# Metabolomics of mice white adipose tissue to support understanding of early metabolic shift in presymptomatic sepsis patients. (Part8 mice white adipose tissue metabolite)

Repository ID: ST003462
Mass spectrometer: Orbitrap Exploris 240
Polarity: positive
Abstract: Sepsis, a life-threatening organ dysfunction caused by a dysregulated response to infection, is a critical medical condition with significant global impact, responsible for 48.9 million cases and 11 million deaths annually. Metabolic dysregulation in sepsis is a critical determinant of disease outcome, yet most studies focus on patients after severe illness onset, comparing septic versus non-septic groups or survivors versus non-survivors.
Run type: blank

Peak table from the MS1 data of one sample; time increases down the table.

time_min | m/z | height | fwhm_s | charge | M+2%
9.47 | 144.983 | 9.6e4 | 25 | - | -
9.47 | 349.181 | 9.6e4 | 7 | - | -
9.47 | 579.361 | 9.2e4 | 13 | - | -
9.47 | 225.184 | 7.6e4 | 12 | - | -
9.48 | 397.271 | 4.1e5 | 12 | - | -
9.48 | 115.039 | 1.4e5 | 14 | - | -
9.48 | 402.339 | 1.1e5 | 7 | - | -
9.48 | 236.072 | 8.7e4 | 13 | - | -
9.48 | 649.304 | 7.6e4 | 5 | - | -
9.48 | 467.875 | 7.2e4 | 5 | - | -
9.48 | 73.969 | 7.2e4 | 6 | - | -
9.49 | 214.217 | 1.2e5 | 3 | - | -
9.49 | 129.055 | 9.7e4 | 21 | - | -
9.49 | 146.081 | 9.5e4 | 25 | - | -
9.49 | 183.138 | 8.8e4 | 22 | - | -
9.49 | 624.237 | 8.4e4 | 4 | - | -
9.49 | 199.126 | 7.1e4 | 7 | - | -
9.50 | 615.957 | 2.1e5 | 22 | - | -
9.50 | 495.224 | 8.6e4 | 10 | - | -
9.50 | 420.318 | 8.1e4 | 8 | - | -
9.50 | 267.232 | 7.7e4 | 14 | - | -
9.51 | 704.516 | 1.1e5 | 3 | - | -
9.51 | 249.206 | 1.0e5 | 66 | - | -
9.51 | 193.122 | 9.6e4 | 11 | - | -
9.51 | 86.060 | 8.9e4 | 21 | - | -
9.51 | 131.070 | 8.3e4 | 12 | - | -
9.51 | 337.272 | 8.2e4 | 17 | - | -
9.52 | 660.489 | 1.7e5 | 4 | - | -
9.53 | 616.462 | 2.8e5 | 5 | - | -
9.53 | 615.456 | 2.7e5 | 18 | - | -
9.53 | 601.941 | 1.1e5 | 9 | - | -
9.53 | 397.292 | 1.1e5 | 3 | - | -
9.53 | 323.916 | 7.6e4 | 9 | - | -
9.54 | 572.437 | 2.6e5 | 4 | - | -
9.54 | 361.222 | 2.2e5 | 5 | - | -
9.54 | 395.277 | 1.4e5 | 3 | - | -
9.54 | 273.097 | 1.1e5 | 3 | - | -
9.54 | 72.044 | 8.1e4 | 6 | - | -
9.54 | 255.158 | 7.3e4 | 7 | - | -
9.56 | 264.253 | 2.8e5 | 4 | - | -
